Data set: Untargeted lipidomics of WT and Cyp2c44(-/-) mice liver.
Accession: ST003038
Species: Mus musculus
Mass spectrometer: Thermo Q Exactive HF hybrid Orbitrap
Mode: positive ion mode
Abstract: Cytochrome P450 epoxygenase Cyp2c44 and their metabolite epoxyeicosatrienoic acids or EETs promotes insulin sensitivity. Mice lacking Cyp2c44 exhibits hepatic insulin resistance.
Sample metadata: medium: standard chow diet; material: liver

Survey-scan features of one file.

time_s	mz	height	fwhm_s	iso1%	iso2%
395	456.3320	6.7e6	5	29	-
395	341.3054	5.8e6	7	22	-
395	454.4248	9.3e5	13	-	-
396	387.3218	5.6e6	3	-	-
396	480.3819	4.2e6	5	29	-
396	358.3318	4.2e6	7	22	-
396	228.1961	3.5e6	5	-	-
396	244.1910	1.5e6	4	-	-
396	317.2478	1.3e6	4	-	-
397	688.4564	6.5e6	5	42	-
397	632.3938	2.5e6	5	35	-
397	738.4722	2.3e6	5	-	-
397	684.4256	1.6e6	5	-	-
397	622.3735	1.5e6	6	34	-
397	451.4148	1.2e6	7	-	-
398	441.3034	7.0e6	5	-	-
398	664.4567	4.4e6	6	34	-
398	484.4358	3.0e6	8	35	-
398	776.5097	3.0e6	5	47	20
398	662.4404	2.7e6	6	35	-
398	340.3941	2.1e6	5	-	-
398	404.3158	1.9e6	4	-	-
398	710.4373	1.0e6	5	-	-
399	498.4515	9.6e6	13	36	6
399	481.4251	2.5e6	15	-	-
400	700.4559	3.6e6	9	39	-
400	453.2193	3.2e6	5	32	-
400	454.3887	3.0e6	5	-	-
400	850.5230	1.6e6	6	52	-
401	508.4125	4.8e6	5	31	-
401	470.2454	4.5e6	5	29	-
401	453.4303	3.0e6	5	-	-
401	474.3129	2.3e6	4	-	-
401	491.3394	2.2e6	4	-	-
401	381.3729	1.6e6	5	-	-
401	412.4512	1.4e6	4	-	-
401	480.4043	9.0e5	5	-	-
402	532.3733	4.8e6	5	32	-
402	435.4196	3.5e6	6	32	-
402	442.3525	2.1e6	5	-	-
402	414.3210	1.1e6	18	-	-
402	690.4696	9.7e5	9	-	-
403	576.3426	2.7e6	4	29	-
403	528.4621	2.4e6	10	39	-
403	536.4076	1.2e6	4	-	-
403	488.3581	9.3e5	13	-	-
403	500.3738	9.0e5	8	-	-
404	466.3290	9.6e6	5	27	-
404	646.4094	2.4e6	4	-	-
404	568.4939	2.1e6	14	41	-
404	774.5311	1.2e6	7	58	-
404	463.3029	1.1e6	6	-	-
404	820.5084	1.0e6	10	-	-
405	678.4715	7.2e6	5	38	12
405	474.3786	5.5e6	5	27	-
405	734.4621	1.2e6	5	-	-
405	576.4199	1.0e6	4	-	-
405	479.3343	1.0e6	5	-	-
406	628.1959	3.6e6	4	60	-
406	670.4236	3.2e6	4	36	-
406	517.3668	2.7e6	4	36	-
406	714.4726	2.0e6	4	-	-
406	438.3342	1.8e6	4	-	-
407	468.4406	9.4e6	7	33	-
407	330.2826	5.1e6	4	-	-
407	480.4405	3.0e6	4	33	-
407	335.2709	1.6e6	13	-	-
408	374.3087	2.5e6	4	-	-
409	762.4934	4.2e6	4	-	-
409	766.5033	2.8e6	4	-	-
409	584.5249	1.9e6	8	38	-
409	423.3103	9.1e5	6	-	-
410	482.4198	8.4e6	5	30	-
410	426.3575	5.7e6	5	27	-
410	468.3447	5.3e6	5	28	22
410	391.3206	2.3e6	4	-	-
410	432.3319	1.3e6	6	-	-
411	468.4044	6.6e6	5	30	-
411	486.4513	5.8e6	10	32	-
411	424.4146	5.3e6	4	29	-
411	494.4198	4.7e6	5	39	-
411	447.3079	3.8e6	8	-	-
411	818.5550	3.1e6	4	45	-
411	508.4833	2.9e6	5	37	50
412	409.3313	3.5e6	6	-	-
412	362.2173	2.8e6	41	20	-
412	343.2633	2.2e6	5	-	-
412	538.4823	1.8e6	8	39	-
412	322.1862	1.2e6	28	-	-
412	455.3363	1.2e6	9	-	-
412	320.2069	1.0e6	33	-	-
412	950.5618	1.0e6	6	-	-
412	306.1912	9.5e5	28	-	-
412	272.1494	9.5e5	29	-	-
412	302.1963	9.0e5	31	-	-
413	360.2898	5.2e6	5	23	-
413	458.3473	4.7e6	11	25	-
413	708.5183	3.0e6	4	44	-
413	417.3699	2.0e6	4	-	-
413	494.3967	1.4e6	4	-	-
